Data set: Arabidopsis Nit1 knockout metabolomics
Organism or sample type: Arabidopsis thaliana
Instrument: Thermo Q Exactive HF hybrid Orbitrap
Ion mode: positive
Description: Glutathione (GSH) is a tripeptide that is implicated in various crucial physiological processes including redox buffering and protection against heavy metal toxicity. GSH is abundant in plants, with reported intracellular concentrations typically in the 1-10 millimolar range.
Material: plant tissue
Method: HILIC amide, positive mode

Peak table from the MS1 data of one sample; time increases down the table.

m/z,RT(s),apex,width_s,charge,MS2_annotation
90.055,476,2.3e7,1,-,
144.066,476,1.3e7,4,1,C6H10NO3+
189.123,477,1.5e7,3,1,
135.096,477,3.3e8,3,1,
252.144,478,6.0e7,3,1,C10H22NO6+
136.099,478,1.2e7,3,1,
90.055,479,3.0e8,3,1,
132.066,479,7.6e7,3,1,
217.130,479,9.6e7,2,1,
93.074,479,4.7e7,3,1,
394.135,480,2.5e7,2,1,C15H24NO11+
343.043,480,2.4e7,3,1,
322.114,480,1.8e7,3,1,C12H20NO9+
327.069,480,1.5e7,3,1,C12H16NaO9+
194.103,481,1.8e7,7,1,
280.139,481,1.6e7,6,1,C11H22NO7+
266.160,481,1.5e7,2,1,C11H24NO6+
293.135,481,1.4e7,6,1,C11H21N2O7+
176.092,481,1.4e7,6,1,C7H14NO4+
148.097,482,2.2e7,2,-,
187.156,483,1.1e7,3,1,C8H19N4O+
161.092,483,5.5e7,3,-,
307.100,483,1.5e7,3,1,
162.076,484,1.4e7,5,1,C6H12NO4+
180.087,484,9.5e6,6,-,
146.081,485,1.0e7,2,1,
191.103,485,4.1e7,3,1,
130.050,485,9.4e6,3,1,
129.066,486,1.1e8,3,1,C5H9N2O2+
349.209,488,1.8e7,3,1,C14H29N4O6+
175.108,489,6.9e8,3,1,
120.066,489,3.6e8,4,1,C4H10NO3+
206.103,489,4.9e7,3,1,C8H16NO5+
102.055,489,4.9e7,4,1,
74.060,489,2.8e7,4,1,
121.069,489,1.7e7,4,1,
112.076,489,9.3e6,3,1,
208.100,489,5.6e7,3,1,C8H18NO3S+
210.076,489,3.8e7,3,1,
221.096,490,1.9e7,4,-,C8H17N2O3S+
205.119,490,1.4e7,4,1,C8H17N2O4+
203.114,490,1.4e7,4,1,C7H15N4O3+
233.113,491,2.8e7,3,1,
244.095,491,1.0e7,3,1,
215.093,492,1.2e7,52,-,
134.081,493,1.2e8,2,1,
314.110,494,1.2e7,6,1,
256.082,496,6.0e8,4,1,
124.039,496,1.6e8,4,1,
76.039,496,5.4e7,1,-,
88.076,496,9.8e6,11,-,
134.081,496,5.0e7,3,-,
76.039,497,1.6e8,3,1,
175.108,497,6.8e8,2,1,
142.098,497,8.5e7,3,1,Histidinol; C6H11N3O [M+H]+
157.097,497,3.2e7,2,1,C7H13N2O2+
115.087,497,2.2e7,2,1,C5H11N2O+
224.113,498,5.1e7,4,1,C8H18NO6+
158.081,498,1.9e7,2,1,
206.102,498,1.2e7,4,1,
305.135,498,7.2e7,3,1,C12H21N2O7+
365.106,498,1.6e7,8,1,
247.129,499,1.4e7,3,1,
418.156,499,7.8e7,3,1,C14H28NO13+
360.150,500,2.2e8,4,1,
325.113,500,2.6e7,4,1,
127.039,500,2.4e7,4,1,
145.050,500,2.2e7,4,1,
85.028,500,1.9e7,3,1,
97.029,500,1.8e7,3,1,C5H5O2+
180.087,500,1.3e7,5,1,
163.060,500,1.1e7,4,1,
343.124,500,9.8e6,4,1,
568.188,501,1.5e7,3,1,C22H34NO16+
292.133,501,1.4e7,3,1,
162.076,501,5.3e7,3,1,
226.071,501,2.6e7,3,1,C10H12NO5+
194.085,502,1.2e8,2,1,
298.132,502,1.9e7,8,1,C11H24NO6S+
408.114,502,1.1e7,2,1,C15H22NO12+
256.129,504,1.0e8,3,1,C11H18N3O4+
332.155,504,9.4e6,3,1,C11H26NO10+
249.108,504,1.3e7,4,1,C9H17N2O6+
244.129,504,1.2e7,3,1,C10H18N3O4+
191.103,505,3.3e8,4,1,
174.076,505,1.5e7,3,1,C7H12NO4+
166.053,506,1.5e7,3,1,Methionine sulfoxide; C5H11NO3S [M+H]+
266.124,506,1.4e7,6,1,C10H20NO7+
205.119,506,1.7e7,3,1,C8H17N2O4+
145.145,507,4.6e8,2,1,C6H17N4+
146.148,507,2.9e7,2,1,
156.150,508,1.4e7,2,-,C8H18N3+
258.110,508,2.4e9,5,1,
515.213,508,6.4e7,3,1,C16H41N2O12P2+
64.526,508,2.4e7,5,-,
64.527,508,1.7e7,5,-,
104.107,509,2.0e7,3,1,C5H14NO+
247.058,509,1.4e7,4,-,
147.076,509,2.1e9,2,1,
130.050,510,1.0e9,6,1,
84.044,510,1.1e8,3,1,
152.108,510,2.3e7,6,-,
101.071,510,2.1e7,5,1,
258.094,510,1.7e7,5,-,
258.098,510,1.6e7,5,-,
148.074,510,1.6e7,6,1,
84.045,511,6.6e7,4,-,
131.053,512,3.0e7,6,-,
177.062,513,1.2e8,3,1,Allantoic acid; C4H8N4O4 [M+H]+
60.045,513,2.0e7,1,-,
134.056,513,1.7e7,3,-,
61.040,513,1.4e7,2,-,
106.050,514,4.1e8,3,1,C3H7NO3 [M+H]+
88.039,514,2.5e7,4,1,
107.053,514,1.3e7,3,-,
60.045,514,3.1e7,3,-,
279.119,514,2.9e7,4,1,C10H19N2O7+
219.098,514,9.6e6,3,1,
305.135,516,1.4e7,4,1,C12H21N2O7+
231.145,516,1.5e7,2,1,
133.061,518,1.5e9,3,1,
87.055,518,8.0e7,3,1,
134.064,518,7.1e7,3,1,
116.034,518,6.3e7,3,1,
265.115,518,9.7e6,2,-,
74.024,518,9.4e6,3,-,
134.058,518,1.0e7,3,-,
148.060,519,5.3e8,1,-,glutamic acid; C5H9NO4 [M+H]+
151.079,519,1.8e7,1,-,
151.079,520,4.2e7,3,1,
148.060,521,2.0e9,3,1,glutamic acid; C5H9NO4 [M+H]+
84.045,521,1.2e8,3,1,
102.055,521,6.9e7,3,1,
286.092,521,7.7e7,3,1,C12H16NO7+
162.076,521,1.5e7,7,-,C6H12NO4+
176.103,523,5.8e8,4,1,
159.077,523,2.0e8,4,1,C6H11N2O3+
113.071,523,1.4e7,4,1,C5H9N2O+
214.166,523,1.2e7,4,1,
202.192,523,5.0e7,2,1,
351.199,523,1.8e7,3,1,C12H27N6O6+
146.064,525,2.8e7,8,-,C6H12NOS+
188.176,525,2.8e8,3,1,N1-Acetylspermidine; C9H21N3O [M+H]+
229.130,525,2.0e7,5,-,C9H17N4O3+
100.076,525,9.7e6,4,-,
170.093,526,4.4e7,4,1,
216.063,526,3.7e7,3,1,
217.155,527,1.1e7,3,1,C10H21N2O3+
282.119,527,1.1e7,5,1,C10H20NO8+
309.130,527,1.1e7,3,1,C11H21N2O8+
203.150,527,1.2e8,2,1,C8H19N4O2+
131.129,529,2.9e9,1,1,
485.120,529,4.8e7,3,1,
72.081,529,1.8e7,1,-,
131.129,530,3.7e9,4,1,
132.132,530,2.1e8,4,1,
188.176,530,2.1e8,4,1,
132.126,530,5.7e7,5,1,
178.036,530,1.1e7,4,1,
60.056,530,9.2e6,5,-,
114.103,530,2.6e8,5,1,
66.068,530,1.3e7,2,-,
131.125,533,1.7e7,2,-,
324.247,533,1.5e7,6,-,
202.192,534,1.2e7,3,1,
146.064,536,2.8e7,18,-,C6H12NOS+
337.124,536,1.3e7,3,1,C12H21N2O9+
147.076,536,1.1e7,2,-,
471.104,536,1.0e7,3,1,
219.098,536,1.3e7,3,1,C8H15N2O5+
132.133,536,9.7e6,2,-,
203.150,537,2.0e8,4,1,C8H19N4O2+
308.091,537,1.2e8,3,1,
147.077,537,1.1e7,4,1,
309.129,539,1.7e8,5,1,C11H21N2O8+
244.093,541,1.3e8,3,1,
193.132,542,1.1e7,5,2,
367.140,542,2.7e8,3,1,C10H29N2O8P2+
184.073,544,1.9e9,5,1,C5H15NO4P+
137.064,544,4.9e7,2,1,
116.034,544,2.4e7,3,1,C4H6NO3+
74.024,544,9.9e6,2,-,
134.045,545,3.6e8,3,1,C4H7NO4 [M+H]+
188.176,545,5.2e7,2,1,C9H21N3O [M+H]+
88.039,545,3.3e7,2,1,
135.048,545,1.6e7,3,1,
179.129,546,6.0e7,3,2,
185.128,546,1.1e7,3,2,
357.250,546,4.4e7,3,1,
369.250,546,9.9e6,3,1,C18H33N4O4+
131.129,547,1.0e9,2,1,
309.129,547,6.4e8,5,1,C11H21N2O8+
132.132,547,5.5e7,2,1,
291.119,547,2.9e7,5,1,
132.126,547,1.5e7,2,1,
314.195,547,1.3e7,2,1,
238.038,547,9.9e6,5,1,
273.108,547,9.6e6,5,1,C11H17N2O6+
114.103,547,6.7e7,2,1,
300.119,547,9.6e6,3,1,C12H18N3O6+
